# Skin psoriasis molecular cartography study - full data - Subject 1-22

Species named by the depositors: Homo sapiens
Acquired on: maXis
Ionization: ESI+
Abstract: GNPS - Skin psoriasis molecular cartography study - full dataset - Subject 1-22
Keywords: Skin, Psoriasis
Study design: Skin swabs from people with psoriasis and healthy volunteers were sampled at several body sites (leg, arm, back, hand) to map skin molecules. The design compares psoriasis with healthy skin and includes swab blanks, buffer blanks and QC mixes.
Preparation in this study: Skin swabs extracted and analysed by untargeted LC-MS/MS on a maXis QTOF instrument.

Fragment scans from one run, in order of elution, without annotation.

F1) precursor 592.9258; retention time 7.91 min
89.059(1.000)|99.116(0.504)|133.087(0.988)|155.096(0.533)|177.114(0.529)|221.142(0.709)|243.154(0.582)|313.306(0.508)|590.391(0.672)|592.922(0.922).

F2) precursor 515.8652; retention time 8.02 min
133.084(0.564)|166.087(0.729)|189.109(0.514)|227.130(0.771)|243.126(0.734)|245.142(0.849)|313.278(1.000)|483.373(0.780)|504.869(0.542)|507.350(0.601).

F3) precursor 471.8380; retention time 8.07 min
86.109(0.402)|144.075(0.396)|177.111(0.427)|189.159(0.378)|217.144(0.585)|223.240(0.439)|275.259(0.372)|313.274(1.000)|386.244(0.378)|455.374(0.982).

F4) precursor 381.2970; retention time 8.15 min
90.972(0.859)|109.102(0.833)|151.095(0.859)|159.116(1.000)|174.993(0.795)|176.150(0.795)|265.140(0.744)|294.060(0.795)|339.006(0.988)|379.255(0.769).

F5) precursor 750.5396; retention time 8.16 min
211.133(0.120)|256.239(0.135)|301.231(0.122)|326.952(0.156)|337.273(0.124)|402.249(0.122)|707.687(0.124)|746.578(0.152)|748.532(0.156)|750.534(1.000).

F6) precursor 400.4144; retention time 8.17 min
109.097(0.349)|117.076(0.434)|173.131(0.500)|352.391(0.500)|364.413(0.329)|365.305(0.368)|382.410(1.000)|383.335(0.329)|398.301(0.296)|400.410(0.704).

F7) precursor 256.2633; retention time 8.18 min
86.982(0.078)|99.106(0.117)|115.958(0.078)|139.988(0.076)|172.092(0.117)|173.092(0.101)|192.874(0.094)|233.897(0.090)|238.254(0.090)|256.264(1.000).

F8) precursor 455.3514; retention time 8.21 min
95.085(1.000)|105.067(0.708)|135.114(0.820)|137.131(0.990)|152.177(0.632)|177.161(0.736)|225.166(0.660)|277.175(0.594)|395.328(0.773)|416.227(0.613).

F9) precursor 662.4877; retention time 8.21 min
95.087(0.173)|145.119(0.284)|146.058(0.173)|300.238(0.173)|317.205(0.173)|405.225(0.178)|658.516(0.221)|659.510(0.381)|660.514(0.264)|662.485(1.000).

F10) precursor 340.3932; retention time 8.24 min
94.076(0.078)|98.983(0.088)|99.114(0.129)|192.946(0.085)|277.179(0.083)|283.111(0.093)|287.032(0.074)|305.319(0.097)|332.699(0.076)|340.393(1.000).

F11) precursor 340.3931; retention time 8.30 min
105.071(0.072)|168.958(0.063)|201.164(0.066)|271.057(0.062)|293.245(0.069)|315.134(0.091)|317.829(0.063)|323.914(0.078)|338.106(0.111)|340.393(1.000).

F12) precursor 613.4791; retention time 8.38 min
165.168(0.030)|169.124(0.030)|189.169(0.031)|230.091(0.039)|283.199(0.039)|383.366(0.032)|399.382(0.042)|579.443(0.039)|611.430(0.040)|613.480(1.000).

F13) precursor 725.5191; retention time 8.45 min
177.111(1.000)|210.123(0.436)|233.173(0.523)|483.355(0.549)|483.383(0.595)|717.018(0.559)|717.519(0.487)|719.497(0.461)|719.980(0.441)|725.523(0.969).

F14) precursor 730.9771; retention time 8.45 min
133.089(0.794)|452.751(0.315)|472.258(0.361)|509.379(0.335)|686.479(0.325)|713.466(0.335)|728.008(0.490)|728.488(0.680)|729.004(0.639)|730.970(1.000).

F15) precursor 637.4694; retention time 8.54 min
89.060(0.287)|108.082(0.292)|305.164(0.481)|341.085(0.315)|361.278(0.287)|378.811(0.287)|438.289(0.324)|481.343(0.301)|615.861(0.301)|635.464(1.000).

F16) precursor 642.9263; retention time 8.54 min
87.047(0.457)|95.083(0.382)|133.089(0.382)|153.089(0.387)|189.112(0.416)|385.226(0.405)|534.397(0.457)|609.430(0.457)|640.957(1.000)|642.923(0.931).

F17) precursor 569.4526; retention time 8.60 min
89.060(0.071)|111.079(0.051)|133.087(0.101)|155.102(0.074)|436.768(0.044)|471.995(0.049)|537.987(0.045)|562.914(0.047)|563.416(0.117)|569.453(1.000).

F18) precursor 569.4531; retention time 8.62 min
147.117(0.050)|173.082(0.047)|195.111(0.050)|245.148(0.048)|269.260(0.048)|295.077(0.053)|532.355(0.115)|532.852(0.085)|562.903(0.060)|569.454(1.000).

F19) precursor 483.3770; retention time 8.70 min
89.059(0.575)|193.123(0.520)|211.133(1.000)|351.204(0.785)|394.261(0.508)|413.260(0.619)|414.276(0.486)|474.868(0.470)|477.340(0.851)|477.838(0.735).

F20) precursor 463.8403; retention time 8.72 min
85.099(0.617)|133.009(0.708)|133.085(0.517)|144.077(0.533)|329.181(1.000)|329.704(0.584)|439.842(0.525)|444.382(0.825)|446.332(0.542)|455.329(0.559).

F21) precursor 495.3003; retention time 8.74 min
116.072(0.068)|123.080(0.073)|159.001(0.073)|189.086(0.067)|216.915(0.068)|258.248(0.073)|465.986(0.094)|492.374(0.069)|493.298(0.069)|495.299(1.000).

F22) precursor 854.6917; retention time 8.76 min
227.199(0.165)|228.205(0.130)|255.233(0.814)|256.238(0.184)|257.233(0.140)|270.258(0.126)|301.287(0.151)|851.547(0.191)|851.591(0.138)|854.695(1.000).

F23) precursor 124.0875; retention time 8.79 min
91.029(0.203)|91.090(0.033)|124.088(1.000).

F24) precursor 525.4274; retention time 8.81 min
107.086(0.111)|124.050(0.123)|127.113(0.119)|135.081(0.119)|241.251(0.109)|300.263(0.106)|381.319(0.109)|388.851(0.106)|486.724(0.111)|525.426(1.000).

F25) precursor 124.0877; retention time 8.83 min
107.049(0.080)|124.087(1.000).

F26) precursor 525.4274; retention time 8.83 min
137.131(0.133)|231.136(0.156)|267.219(0.144)|394.809(0.187)|446.320(0.149)|522.788(0.167)|523.317(0.167)|523.392(0.187)|523.606(0.144)|525.428(1.000).

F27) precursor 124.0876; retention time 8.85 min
105.960(0.096)|107.059(0.082)|124.087(1.000).

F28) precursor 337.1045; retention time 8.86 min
147.003(0.326)|175.128(0.209)|177.167(0.301)|193.087(0.265)|249.918(0.235)|254.889(0.224)|276.908(0.260)|321.319(0.209)|335.185(0.230)|337.103(1.000).

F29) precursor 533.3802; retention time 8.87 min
133.099(0.101)|210.122(0.134)|219.205(0.103)|227.204(0.124)|251.129(0.106)|260.175(0.099)|353.260(0.098)|475.409(0.121)|531.375(0.106)|533.382(1.000).

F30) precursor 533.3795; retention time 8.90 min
227.198(0.096)|227.215(0.069)|251.132(0.065)|293.143(0.065)|495.393(0.075)|515.463(0.104)|530.049(0.065)|530.887(0.066)|531.378(0.094)|533.380(1.000).

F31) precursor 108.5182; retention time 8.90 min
108.521(1.000).

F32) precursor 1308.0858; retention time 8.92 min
451.355(1.000)|452.358(0.287)|453.360(0.114)|469.365(0.406)|470.366(0.118)|499.405(0.079)|879.716(0.469)|879.804(0.096)|880.722(0.608)|1295.355(0.079).

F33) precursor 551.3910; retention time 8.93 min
200.102(0.101)|266.264(0.090)|315.282(0.121)|513.407(0.093)|533.459(0.089)|548.398(0.100)|549.377(0.131)|549.414(0.094)|549.444(0.141)|551.389(1.000).

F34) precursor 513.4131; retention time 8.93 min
96.088(0.629)|168.935(0.654)|175.133(0.629)|209.113(0.901)|289.848(0.987)|376.878(0.629)|413.281(0.629)|434.360(0.703)|493.377(0.716)|513.419(1.000).

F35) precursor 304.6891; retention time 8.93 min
85.101(0.175)|90.999(0.166)|139.986(0.440)|162.910(0.211)|174.145(0.177)|175.117(0.150)|191.103(0.158)|293.181(1.000)|293.678(0.260)|294.180(0.205).

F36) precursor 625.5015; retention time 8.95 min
189.110(0.118)|263.233(0.116)|365.823(0.088)|369.238(0.081)|476.272(0.080)|580.421(0.084)|610.532(0.143)|622.462(0.100)|623.483(0.106)|625.504(1.000).

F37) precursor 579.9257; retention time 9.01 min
115.109(0.839)|117.091(0.794)|173.152(1.000)|214.157(0.578)|243.174(0.417)|269.717(0.593)|272.200(0.427)|545.370(0.533)|578.405(0.563)|579.922(0.613).

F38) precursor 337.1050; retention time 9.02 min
106.044(0.299)|170.155(0.229)|186.987(0.229)|208.858(0.186)|268.139(0.190)|294.722(0.173)|306.189(0.186)|326.906(0.190)|335.221(0.251)|337.108(1.000).

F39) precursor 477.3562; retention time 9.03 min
94.074(0.090)|97.106(0.094)|156.005(0.107)|161.134(0.100)|192.907(0.100)|223.169(0.087)|263.172(0.109)|318.897(0.110)|404.762(0.102)|477.356(1.000).

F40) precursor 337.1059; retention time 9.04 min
95.093(0.525)|189.127(0.398)|278.873(0.347)|303.354(0.483)|310.154(0.381)|315.011(0.508)|319.302(0.356)|321.308(0.280)|335.192(0.347)|337.105(1.000).

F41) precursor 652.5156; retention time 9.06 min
133.103(0.469)|211.104(0.469)|224.100(0.457)|264.267(0.713)|283.262(0.561)|393.351(0.482)|411.360(1.000)|412.366(0.579)|429.370(0.482)|649.455(0.500).

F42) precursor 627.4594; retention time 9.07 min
109.106(0.299)|217.105(0.279)|227.091(0.338)|273.142(0.289)|279.185(0.314)|381.352(0.289)|603.993(0.382)|625.444(0.314)|625.500(1.000)|627.463(0.348).

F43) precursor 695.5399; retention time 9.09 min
121.100(0.140)|167.111(0.090)|227.202(0.124)|227.241(0.111)|291.132(0.084)|291.220(0.096)|659.492(0.103)|692.531(0.086)|692.591(0.083)|695.540(1.000).

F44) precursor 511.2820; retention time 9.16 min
113.059(0.419)|142.940(1.000)|160.951(0.457)|175.109(0.329)|193.120(0.373)|211.135(0.658)|243.154(0.199)|245.145(0.205)|381.823(0.230)|511.281(0.211).

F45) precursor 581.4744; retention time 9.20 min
142.942(0.057)|164.921(0.104)|177.128(0.058)|237.177(0.055)|255.229(0.072)|395.368(0.090)|441.365(0.055)|548.491(0.056)|578.588(0.056)|581.477(1.000).

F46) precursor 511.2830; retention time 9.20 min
113.059(0.338)|142.940(1.000)|151.112(0.161)|176.110(0.161)|185.947(0.174)|211.131(0.528)|212.131(0.244)|213.160(0.190)|469.367(0.153)|507.820(0.158).

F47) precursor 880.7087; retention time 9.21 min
164.921(0.513)|220.138(0.352)|237.219(0.451)|281.244(1.000)|282.255(0.440)|352.289(0.352)|471.223(0.357)|793.505(0.352)|877.709(0.477)|880.704(0.658).

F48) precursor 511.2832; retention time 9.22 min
96.980(0.178)|99.049(0.339)|133.113(0.222)|142.939(1.000)|160.950(0.142)|208.189(0.169)|283.179(0.158)|306.892(0.158)|333.916(0.211)|511.281(0.386).

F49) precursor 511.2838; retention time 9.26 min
90.976(0.176)|107.084(0.188)|129.903(0.190)|142.854(0.155)|142.940(1.000)|383.787(0.167)|462.670(0.193)|487.799(0.193)|509.467(0.173)|511.289(0.232).

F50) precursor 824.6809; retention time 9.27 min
190.904(0.129)|216.930(0.120)|239.150(0.118)|255.232(1.000)|256.235(0.315)|355.996(0.113)|503.385(0.147)|819.155(0.115)|821.569(0.192)|824.681(0.407).

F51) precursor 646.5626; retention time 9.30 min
214.160(0.142)|267.236(0.282)|281.249(1.000)|370.377(0.124)|389.227(0.156)|639.145(0.148)|643.510(0.177)|644.530(0.156)|644.599(0.126)|646.564(0.507).

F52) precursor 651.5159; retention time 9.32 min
75.034(0.060)|111.093(0.054)|179.141(0.052)|481.846(0.054)|648.482(0.059)|648.577(0.121)|649.468(0.055)|649.508(0.055)|649.522(0.071)|651.517(1.000).

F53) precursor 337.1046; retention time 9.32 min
82.945(0.367)|85.103(0.301)|127.070(0.240)|132.984(0.275)|178.910(0.398)|190.897(0.275)|190.916(0.281)|278.137(0.271)|306.241(0.311)|337.105(1.000).

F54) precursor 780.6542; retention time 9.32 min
173.155(0.145)|233.235(0.113)|255.231(1.000)|256.236(0.196)|337.106(0.162)|339.874(0.103)|397.384(0.216)|778.103(0.117)|778.556(0.152)|780.658(0.282).

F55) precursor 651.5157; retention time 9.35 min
125.093(0.120)|175.137(0.148)|239.141(0.140)|296.290(0.142)|341.309(0.124)|477.106(0.130)|539.081(0.120)|560.984(0.120)|649.466(0.194)|651.516(1.000).

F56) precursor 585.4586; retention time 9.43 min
107.086(0.220)|283.263(0.228)|287.245(0.231)|301.142(0.186)|312.296(0.186)|403.171(0.186)|411.363(1.000)|412.366(0.698)|472.708(0.217)|477.814(0.197).

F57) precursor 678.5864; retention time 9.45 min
169.193(0.087)|227.201(0.056)|255.233(1.000)|256.237(0.188)|257.239(0.094)|269.247(0.116)|270.244(0.069)|469.330(0.059)|675.495(0.091)|678.589(0.319).

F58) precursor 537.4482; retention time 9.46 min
133.092(0.104)|159.970(0.091)|262.254(0.089)|298.161(0.096)|469.334(0.086)|488.725(0.092)|534.498(0.098)|535.396(0.172)|535.877(0.083)|537.449(1.000).

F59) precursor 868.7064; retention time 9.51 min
108.088(0.148)|269.249(0.785)|270.251(0.277)|283.263(0.386)|469.335(0.111)|522.337(0.124)|865.581(0.178)|866.607(0.131)|866.925(0.119)|868.710(1.000).

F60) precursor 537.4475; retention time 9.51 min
139.173(0.097)|256.832(0.099)|265.269(0.117)|300.852(0.103)|332.946(0.115)|352.807(0.118)|390.770(0.101)|510.097(0.136)|535.339(0.101)|537.451(1.000).

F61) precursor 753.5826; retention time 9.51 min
281.252(0.143)|282.253(0.189)|283.266(0.160)|298.189(0.130)|313.217(0.130)|439.367(0.127)|514.354(0.130)|749.619(0.132)|751.527(0.165)|753.587(1.000).

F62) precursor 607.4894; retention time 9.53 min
184.892(0.061)|206.905(0.062)|209.073(0.065)|226.952(0.057)|261.157(0.059)|282.253(0.063)|395.381(0.080)|400.369(0.063)|605.438(0.106)|607.489(1.000).

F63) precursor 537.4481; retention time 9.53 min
104.010(0.111)|133.083(0.111)|185.982(0.120)|243.935(0.134)|247.044(0.125)|351.047(0.114)|372.161(0.111)|523.424(0.118)|535.401(0.184)|537.449(1.000).

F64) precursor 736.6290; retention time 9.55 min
105.073(0.062)|254.156(0.059)|255.232(1.000)|256.234(0.240)|411.363(0.070)|470.420(0.060)|733.512(0.065)|734.605(0.061)|734.662(0.087)|736.630(0.493).

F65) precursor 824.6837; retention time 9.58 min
86.100(0.312)|255.230(0.966)|256.235(0.578)|269.245(0.447)|283.261(1.000)|284.815(0.291)|339.292(0.287)|510.317(0.274)|821.941(0.291)|822.581(0.300).

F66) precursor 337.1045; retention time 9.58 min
188.905(0.197)|190.902(0.280)|191.898(0.150)|242.256(0.150)|254.248(0.202)|276.190(0.326)|291.257(0.270)|296.146(0.155)|321.312(0.238)|337.104(1.000).

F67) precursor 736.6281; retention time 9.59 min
133.084(0.099)|181.951(0.056)|183.212(0.053)|255.231(1.000)|256.237(0.219)|320.717(0.056)|430.313(0.064)|733.545(0.064)|734.631(0.055)|736.627(0.412).

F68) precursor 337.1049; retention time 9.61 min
125.019(0.134)|168.042(0.187)|190.905(0.258)|191.906(0.287)|224.913(0.254)|262.102(0.172)|273.938(0.191)|319.191(0.258)|322.321(0.187)|337.103(1.000).

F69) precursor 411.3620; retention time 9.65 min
118.090(0.186)|120.088(0.214)|163.151(0.286)|177.157(0.196)|186.026(0.186)|190.896(0.239)|257.243(0.189)|274.904(0.182)|342.779(0.200)|411.365(1.000).

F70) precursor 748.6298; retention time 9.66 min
95.087(0.093)|121.094(0.089)|267.235(0.117)|269.245(0.226)|281.248(1.000)|282.250(0.315)|325.929(0.097)|352.796(0.125)|745.537(0.137)|748.627(0.778).

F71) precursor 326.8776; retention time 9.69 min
90.975(0.896)|158.966(1.000)|160.919(0.496)|245.877(0.487)|253.922(0.443)|279.906(0.487)|281.899(0.400)|302.872(0.478)|309.233(0.452)|325.271(0.661).

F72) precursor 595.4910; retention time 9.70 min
147.100(0.106)|158.968(0.134)|181.954(0.097)|183.104(0.098)|188.916(0.109)|279.195(0.112)|294.292(0.089)|310.314(0.105)|563.396(0.095)|595.490(1.000).

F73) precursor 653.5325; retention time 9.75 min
107.012(0.240)|177.109(0.094)|251.167(0.088)|255.226(0.106)|285.143(0.109)|411.363(0.093)|582.237(0.090)|650.513(0.100)|650.919(0.097)|653.534(1.000).

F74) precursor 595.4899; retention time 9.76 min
189.228(0.100)|190.019(0.113)|199.168(0.091)|209.165(0.095)|243.126(0.129)|252.877(0.095)|283.048(0.095)|311.281(0.100)|593.573(0.121)|595.490(1.000).

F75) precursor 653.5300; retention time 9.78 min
305.243(0.072)|436.463(0.082)|468.038(0.077)|482.015(0.072)|635.645(0.099)|650.558(0.097)|651.474(0.102)|651.526(0.086)|651.864(0.075)|653.530(1.000).

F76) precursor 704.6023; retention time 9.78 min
227.961(0.109)|237.218(0.158)|269.717(0.098)|277.142(0.111)|281.249(1.000)|282.248(0.128)|325.277(0.104)|417.220(0.120)|702.527(0.172)|704.606(0.879).

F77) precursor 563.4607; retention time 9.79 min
95.085(0.094)|158.968(0.125)|184.891(0.096)|310.317(0.101)|327.114(0.113)|560.474(0.115)|560.535(0.101)|561.386(0.212)|561.484(0.168)|563.464(1.000).

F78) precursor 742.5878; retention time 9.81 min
227.214(0.079)|270.275(0.080)|283.261(0.205)|307.262(0.121)|376.264(0.073)|427.349(0.094)|561.401(0.072)|737.175(0.070)|740.575(0.122)|742.586(1.000).

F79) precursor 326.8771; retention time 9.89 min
90.979(0.772)|91.982(0.228)|108.983(0.223)|158.963(1.000)|192.879(0.270)|246.881(0.290)|263.895(0.347)|280.898(0.228)|284.910(0.290)|301.887(0.259).

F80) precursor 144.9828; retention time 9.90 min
103.958(0.108)|104.045(0.162)|121.966(1.000)|122.970(0.135)|131.960(0.332)|133.958(0.165)|144.981(0.862).

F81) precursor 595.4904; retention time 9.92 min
90.991(0.050)|111.120(0.048)|226.957(0.105)|236.994(0.050)|266.118(0.055)|320.872(0.053)|456.840(0.109)|520.663(0.057)|592.877(0.055)|595.492(1.000).

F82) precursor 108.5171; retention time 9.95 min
74.939(0.051)|89.001(0.142)|89.961(0.119)|93.008(0.112)|97.011(0.131)|98.014(1.000)|98.958(0.083)|100.013(0.125)|100.118(0.045)|107.015(0.153).

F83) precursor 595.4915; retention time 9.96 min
133.048(0.475)|233.928(0.492)|420.750(0.508)|483.190(0.484)|485.531(0.484)|521.434(0.623)|530.482(0.672)|540.766(0.656)|551.736(0.500)|595.489(1.000).

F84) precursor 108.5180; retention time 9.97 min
87.005(0.575)|88.004(0.157)|88.083(0.186)|89.966(0.157)|96.873(0.123)|97.061(0.109)|98.013(1.000)|100.015(0.325)|101.983(0.191)|106.016(0.143).

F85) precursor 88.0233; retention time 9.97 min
74.974(0.613)|79.022(1.000)|79.994(0.853)|84.865(0.853)|84.945(0.666)|88.025(0.986).

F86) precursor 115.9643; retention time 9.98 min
98.958(0.273)|104.006(0.487)|108.961(0.273)|115.963(1.000).

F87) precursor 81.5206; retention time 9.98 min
79.018(1.000)|81.521(0.496).

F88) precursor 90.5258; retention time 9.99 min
79.019(0.406)|87.006(0.194)|88.005(0.197)|88.023(1.000).
